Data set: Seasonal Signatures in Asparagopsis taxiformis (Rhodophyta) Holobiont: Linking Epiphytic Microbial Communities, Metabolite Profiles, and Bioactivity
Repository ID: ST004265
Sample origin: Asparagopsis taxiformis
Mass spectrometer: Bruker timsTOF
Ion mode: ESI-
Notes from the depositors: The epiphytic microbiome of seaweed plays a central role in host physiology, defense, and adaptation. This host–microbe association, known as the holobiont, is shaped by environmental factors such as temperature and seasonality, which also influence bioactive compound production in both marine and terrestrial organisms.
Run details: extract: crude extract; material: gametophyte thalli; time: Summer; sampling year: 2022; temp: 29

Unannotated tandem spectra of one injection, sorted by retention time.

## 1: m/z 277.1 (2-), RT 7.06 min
```
277.1=100,
457.3=16,
279.2=6,
274.2=5,
467.8=4,
233.2=4,
217.1=3,
275.2=3
```

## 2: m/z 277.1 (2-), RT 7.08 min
```
277.1=100,
457.3=11,
458.3=5,
277.2=2,
497.4=2,
218.1=1
```

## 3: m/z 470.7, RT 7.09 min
```
470.7=100,
126.9=75
```

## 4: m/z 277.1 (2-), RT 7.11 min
```
277.1=100,
457.3=9,
278.7=4,
458.3=3,
217.1=2,
439.8=2,
482.8=2,
183.2=1,
279.7=1
```

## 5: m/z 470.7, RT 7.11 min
```
470.7=100,
126.9=58
```

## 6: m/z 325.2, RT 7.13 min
```
325.2=100
```

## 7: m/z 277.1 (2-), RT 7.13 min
```
277.1=100,
457.3=13,
458.3=4,
160.6=3,
217.1=2,
463.3=2
```

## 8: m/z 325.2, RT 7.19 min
```
325.2=100,
183.0=5
```

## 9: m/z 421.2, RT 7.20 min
```
421.2=100,
126.9=90
```

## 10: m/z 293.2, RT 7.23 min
```
221.2=100,
293.2=72,
236.1=66,
220.1=64,
188.9=58,
126.9=50
```

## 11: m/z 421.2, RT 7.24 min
```
421.2=100,
126.9=70
```

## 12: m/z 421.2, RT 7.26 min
```
126.9=100,
421.2=58
```

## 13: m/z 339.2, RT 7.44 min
```
339.2=100
```

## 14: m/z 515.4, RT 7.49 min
```
441.4=100,
201.1=78,
159.1=36,
126.9=31,
156.1=28,
442.4=24,
439.3=15,
114.1=13,
396.3=13,
455.4=12
```

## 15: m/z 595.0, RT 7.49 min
```
559.1=100,
126.9=75,
595.0=58,
561.1=36,
523.1=31,
593.0=29,
557.1=26
```

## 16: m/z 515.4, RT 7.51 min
```
441.4=100,
201.1=59,
126.9=55,
159.1=50,
156.1=28,
442.4=28,
396.3=23,
127.8=19,
340.2=17,
442.6=17
```

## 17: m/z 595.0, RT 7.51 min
```
126.9=100,
557.1=49,
126.9=43,
595.0=34,
523.1=30
```

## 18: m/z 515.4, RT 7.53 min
```
441.4=100,
159.1=49,
201.1=48,
442.4=30,
126.9=29,
114.1=21,
156.1=12,
157.1=11,
397.3=11
```

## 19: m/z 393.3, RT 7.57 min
```
393.3=100,
361.2=20
```

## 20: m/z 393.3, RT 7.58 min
```
393.3=100
```

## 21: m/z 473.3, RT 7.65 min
```
473.3=100,
126.9=27
```

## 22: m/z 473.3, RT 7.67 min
```
473.3=100,
126.9=53
```

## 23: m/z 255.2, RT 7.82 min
```
255.2=100
```

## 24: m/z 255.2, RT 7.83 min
```
255.2=100
```

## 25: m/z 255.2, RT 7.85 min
```
255.2=100
```

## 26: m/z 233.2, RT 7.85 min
```
233.2=100
```

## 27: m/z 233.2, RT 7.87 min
```
233.2=100
```

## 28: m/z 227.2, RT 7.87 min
```
227.2=100
```

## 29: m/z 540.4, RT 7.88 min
```
466.3=100,
467.3=23,
421.3=15,
480.3=15,
271.3=14,
138.0=12,
237.1=10,
126.9=9
```

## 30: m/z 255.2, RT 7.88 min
```
255.2=100,
211.2=7
```

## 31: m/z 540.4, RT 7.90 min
```
466.3=100,
467.3=20,
126.9=17,
395.3=7,
377.2=6
```

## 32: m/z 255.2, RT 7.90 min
```
255.2=100
```

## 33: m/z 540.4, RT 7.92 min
```
466.3=100,
467.3=22,
395.3=13,
421.3=10,
126.9=8,
377.2=7,
468.3=7
```

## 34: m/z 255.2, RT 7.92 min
```
255.2=100,
112.9=9
```

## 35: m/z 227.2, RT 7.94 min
```
227.2=100,
173.1=4
```

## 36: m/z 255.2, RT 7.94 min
```
255.2=100
```

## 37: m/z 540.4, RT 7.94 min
```
466.3=100,
126.9=38,
467.3=21,
125.0=20,
395.3=12
```

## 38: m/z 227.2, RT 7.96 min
```
227.2=100
```

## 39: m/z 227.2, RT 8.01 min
```
227.2=100,
126.9=2
```

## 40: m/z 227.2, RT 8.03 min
```
227.2=100
```

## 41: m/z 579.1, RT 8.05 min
```
543.1=100,
126.9=93,
579.1=89,
542.1=50,
506.1=45,
507.1=42,
541.1=36
```

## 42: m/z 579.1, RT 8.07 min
```
126.9=100,
543.1=64,
579.1=30,
507.1=22,
505.1=21,
544.1=20
```

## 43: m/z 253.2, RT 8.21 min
```
253.2=100
```

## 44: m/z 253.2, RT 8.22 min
```
253.2=100
```

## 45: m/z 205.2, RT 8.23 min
```
205.2=100,
189.1=11
```

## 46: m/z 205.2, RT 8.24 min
```
205.2=100,
189.1=6
```

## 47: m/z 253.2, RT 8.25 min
```
253.2=100
```

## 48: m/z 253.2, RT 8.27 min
```
253.2=100,
205.2=10
```

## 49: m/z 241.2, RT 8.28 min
```
241.2=100,
222.1=25
```

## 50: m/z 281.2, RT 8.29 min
```
281.2=100
```

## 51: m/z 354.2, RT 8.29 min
```
199.0=100
```

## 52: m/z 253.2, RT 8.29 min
```
253.2=100,
235.2=8
```

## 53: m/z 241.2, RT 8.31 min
```
241.2=100
```

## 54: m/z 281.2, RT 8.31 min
```
281.2=100,
281.2=97
```

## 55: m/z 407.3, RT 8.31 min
```
389.3=100,
390.3=21,
407.3=20,
126.9=8,
391.2=7
```

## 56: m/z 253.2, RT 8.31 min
```
253.2=100,
235.2=4
```

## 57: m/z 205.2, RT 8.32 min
```
205.2=100,
189.1=4
```

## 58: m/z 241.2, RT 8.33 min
```
241.2=100,
223.2=9
```

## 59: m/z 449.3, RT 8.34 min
```
449.3=100
```

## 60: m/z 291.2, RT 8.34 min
```
291.2=100
```

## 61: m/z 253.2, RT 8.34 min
```
253.2=100
```

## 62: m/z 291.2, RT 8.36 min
```
291.2=100
```

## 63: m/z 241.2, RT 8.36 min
```
241.2=100,
201.1=5
```

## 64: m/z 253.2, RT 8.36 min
```
253.2=100
```

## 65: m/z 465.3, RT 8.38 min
```
407.3=100,
465.3=50,
389.3=49,
408.3=12,
126.9=8
```

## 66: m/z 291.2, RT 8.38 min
```
291.2=100
```

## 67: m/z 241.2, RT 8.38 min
```
241.2=100
```

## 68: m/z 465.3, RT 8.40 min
```
407.3=100,
465.3=90,
389.3=32,
405.3=12,
126.9=11,
390.3=9
```

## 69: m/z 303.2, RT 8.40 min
```
219.1=100,
303.2=56
```

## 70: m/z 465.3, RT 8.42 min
```
465.3=100,
407.3=66,
389.3=40,
405.3=9,
113.0=8
```

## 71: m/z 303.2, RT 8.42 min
```
289.2=100,
242.2=96,
219.1=91,
303.2=83
```

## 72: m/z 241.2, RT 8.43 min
```
241.2=100,
209.0=5
```

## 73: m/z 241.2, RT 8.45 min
```
241.2=100,
173.0=3
```

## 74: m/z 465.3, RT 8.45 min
```
465.3=100,
407.3=51,
389.3=36,
408.3=4
```

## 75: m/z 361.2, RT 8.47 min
```
178.9=100
```

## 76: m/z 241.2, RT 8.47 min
```
241.2=100
```

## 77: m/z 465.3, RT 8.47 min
```
465.3=100,
407.3=84,
389.3=22,
405.3=13,
126.9=9,
408.3=7
```

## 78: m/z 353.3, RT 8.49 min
```
353.3=100
```

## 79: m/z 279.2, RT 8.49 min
```
279.2=100
```

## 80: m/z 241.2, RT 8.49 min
```
241.2=100
```

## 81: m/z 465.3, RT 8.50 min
```
465.3=100,
407.3=86,
389.3=34,
126.9=6
```

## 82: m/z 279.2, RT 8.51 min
```
279.2=100
```

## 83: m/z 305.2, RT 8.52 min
```
289.2=100,
305.2=92,
219.1=89,
220.1=18,
219.1=14,
305.6=14
```

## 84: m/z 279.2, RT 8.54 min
```
279.2=100
```

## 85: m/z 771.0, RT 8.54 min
```
126.9=100,
771.0=15,
769.0=8
```

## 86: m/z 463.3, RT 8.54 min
```
463.3=100,
126.9=87
```

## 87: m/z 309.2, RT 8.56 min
```
188.9=100
```

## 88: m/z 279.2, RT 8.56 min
```
279.2=100
```

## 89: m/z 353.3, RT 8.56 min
```
353.3=100,
335.3=13
```

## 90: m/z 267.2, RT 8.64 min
```
267.2=100
```

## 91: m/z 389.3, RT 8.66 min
```
283.0=100
```

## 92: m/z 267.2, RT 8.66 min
```
267.2=100
```

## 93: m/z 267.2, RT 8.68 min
```
267.2=100,
236.4=27
```

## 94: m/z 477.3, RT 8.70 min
```
477.3=100,
477.4=44,
476.3=8,
477.2=7
```

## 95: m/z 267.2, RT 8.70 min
```
267.2=100,
206.2=12
```

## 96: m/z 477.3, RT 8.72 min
```
477.3=100,
477.4=46,
126.9=10
```

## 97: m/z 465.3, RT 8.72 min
```
407.3=100,
465.3=95,
389.3=53,
126.9=13,
405.3=9,
465.3=6
```

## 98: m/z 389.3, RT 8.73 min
```
329.3=100
```

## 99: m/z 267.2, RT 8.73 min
```
267.2=100
```

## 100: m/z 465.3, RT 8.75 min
```
465.3=100,
407.3=78,
389.3=46,
126.9=25,
408.3=11,
390.1=4
```

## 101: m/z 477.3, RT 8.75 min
```
477.3=100,
477.4=21,
477.3=10,
126.9=9
```

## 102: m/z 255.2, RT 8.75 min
```
255.2=100
```

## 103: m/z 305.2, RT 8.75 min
```
219.1=100,
305.2=98,
289.2=86,
290.2=19,
220.1=17
```

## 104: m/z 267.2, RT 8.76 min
```
267.2=100,
206.2=14
```

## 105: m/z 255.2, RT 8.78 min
```
255.2=100
```

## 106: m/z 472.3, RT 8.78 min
```
472.3=100,
457.4=27,
392.3=23
```

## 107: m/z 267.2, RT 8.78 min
```
267.2=100
```

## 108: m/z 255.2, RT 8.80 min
```
255.2=100,
116.2=9
```

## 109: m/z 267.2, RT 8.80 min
```
267.2=100
```

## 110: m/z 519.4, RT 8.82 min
```
474.4=100
```

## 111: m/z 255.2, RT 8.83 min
```
255.2=100
```

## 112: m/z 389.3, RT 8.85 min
```
329.3=100
```

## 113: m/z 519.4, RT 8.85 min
```
473.4=100
```

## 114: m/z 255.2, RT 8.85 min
```
255.2=100
```

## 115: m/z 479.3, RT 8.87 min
```
479.3=100,
479.3=5
```

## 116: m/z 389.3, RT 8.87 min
```
329.3=100
```

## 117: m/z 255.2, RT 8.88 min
```
255.2=100
```

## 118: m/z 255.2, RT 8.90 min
```
255.2=100,
237.2=1
```
